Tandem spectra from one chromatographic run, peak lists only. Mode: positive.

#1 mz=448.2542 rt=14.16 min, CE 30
strong (>30%): 63.369 78.316 88.112 98.814 119.737 124.194 137.485 151.782 170.570 199.951 211.692 396.073

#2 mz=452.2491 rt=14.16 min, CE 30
strong (>30%): 50.177 50.507 58.399 90.198 121.879 133.086

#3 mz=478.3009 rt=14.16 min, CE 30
strong (>30%): 88.112 284.223 336.255
medium (5-30%): 58.967

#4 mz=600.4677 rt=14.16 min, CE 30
strong (>30%): 64.599 89.060 92.764 94.810 133.086

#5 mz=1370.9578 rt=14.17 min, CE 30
strong (>30%): 495.266 551.328 607.391 663.454
medium (5-30%): 439.202 552.330 608.394 664.455

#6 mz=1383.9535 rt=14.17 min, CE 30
strong (>30%): 495.265 551.327 607.391 663.460
medium (5-30%): 214.109 227.274 315.913

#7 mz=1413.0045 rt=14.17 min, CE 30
strong (>30%): 290.353 303.895 359.016 611.540 751.388

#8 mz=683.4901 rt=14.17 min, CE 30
strong (>30%): 496.270 497.273 498.276 553.334 554.337 609.398 610.400 666.460
medium (5-30%): 308.058 441.206 459.814 495.266 498.808 552.332 658.414 665.460

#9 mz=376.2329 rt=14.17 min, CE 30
strong (>30%): 56.241 56.888 75.518 86.228 101.801 300.962

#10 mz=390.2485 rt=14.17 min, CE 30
strong (>30%): 149.023
medium (5-30%): 71.086 167.034 219.226

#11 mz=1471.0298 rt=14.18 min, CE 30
strong (>30%): 184.073 522.435 808.595 1015.895

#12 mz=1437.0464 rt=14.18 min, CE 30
strong (>30%): 184.073
medium (5-30%): 178.905 218.750 264.176 362.947 1022.019

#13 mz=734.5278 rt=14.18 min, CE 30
strong (>30%): 184.073 605.553
medium (5-30%): 82.250 104.462 137.225 371.756

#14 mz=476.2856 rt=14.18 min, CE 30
strong (>30%): 50.727 51.387 52.097 63.539 67.960 103.936 118.251 221.599 319.477 347.579 356.969

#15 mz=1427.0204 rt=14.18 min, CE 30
strong (>30%): 184.075 365.370 559.913 682.196

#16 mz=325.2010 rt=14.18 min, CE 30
strong (>30%): 89.265 93.490 99.217 212.818

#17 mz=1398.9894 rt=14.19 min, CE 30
strong (>30%): 173.914 214.067 369.274 848.762

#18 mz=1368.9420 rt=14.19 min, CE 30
strong (>30%): 495.267 551.329 607.390 663.455
medium (5-30%): 439.201 496.264 552.331 565.518 608.394 660.455 664.453

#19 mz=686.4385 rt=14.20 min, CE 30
strong (>30%): 686.438
medium (5-30%): 112.914 547.695 652.402

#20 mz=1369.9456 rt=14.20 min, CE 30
strong (>30%): 495.266 551.329 607.391 663.454
medium (5-30%): 439.204 552.329 608.393 664.457
weak (<5%): 496.272

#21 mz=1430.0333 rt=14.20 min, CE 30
strong (>30%): 341.306 627.535
medium (5-30%): 184.075 203.180 445.398 754.343

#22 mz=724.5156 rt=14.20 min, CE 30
strong (>30%): 225.844 378.881 457.790 495.265 496.271 497.273 551.335 552.333 553.334 608.395 609.397 664.457

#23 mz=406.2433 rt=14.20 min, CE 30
strong (>30%): 156.903 162.185 240.864 310.223

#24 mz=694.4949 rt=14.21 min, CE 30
strong (>30%): 495.266 551.330 607.391 663.456
medium (5-30%): 288.709 457.651 496.269

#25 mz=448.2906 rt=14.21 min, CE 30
strong (>30%): 56.466 57.618 61.524 61.882 80.849 101.608 127.334 141.554

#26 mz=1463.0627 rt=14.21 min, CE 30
strong (>30%): 184.073
medium (5-30%): 656.583
weak (<5%): 489.590 800.627 856.995

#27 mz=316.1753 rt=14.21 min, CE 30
strong (>30%): 109.067 141.910 262.953

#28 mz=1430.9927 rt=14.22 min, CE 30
strong (>30%): 341.304 627.534 628.538
medium (5-30%): 342.311
weak (<5%): 203.178

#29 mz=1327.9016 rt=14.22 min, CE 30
strong (>30%): 495.266 496.269 551.328 552.332 607.391 608.394
medium (5-30%): 439.203 440.207 497.273 553.335 609.398 663.454 664.457 665.461
weak (<5%): 383.141

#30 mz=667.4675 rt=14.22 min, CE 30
strong (>30%): 497.272 498.275 499.278 554.338 555.341
medium (5-30%): 385.148 440.207 441.209 442.213 443.214 496.269 553.336 610.400 611.405 667.473
weak (<5%): 384.144 609.399

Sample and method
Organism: Caenorhabditis elegans
Mass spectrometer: Thermo Orbitrap ID-X Tribrid
Genotype: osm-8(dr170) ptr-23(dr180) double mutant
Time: day 1 adult
Material: whole worms (day 1 adults)
Medium: NGM plates with OP50, 51 mM NaCl
Method: positive mode lipidomics, C18
This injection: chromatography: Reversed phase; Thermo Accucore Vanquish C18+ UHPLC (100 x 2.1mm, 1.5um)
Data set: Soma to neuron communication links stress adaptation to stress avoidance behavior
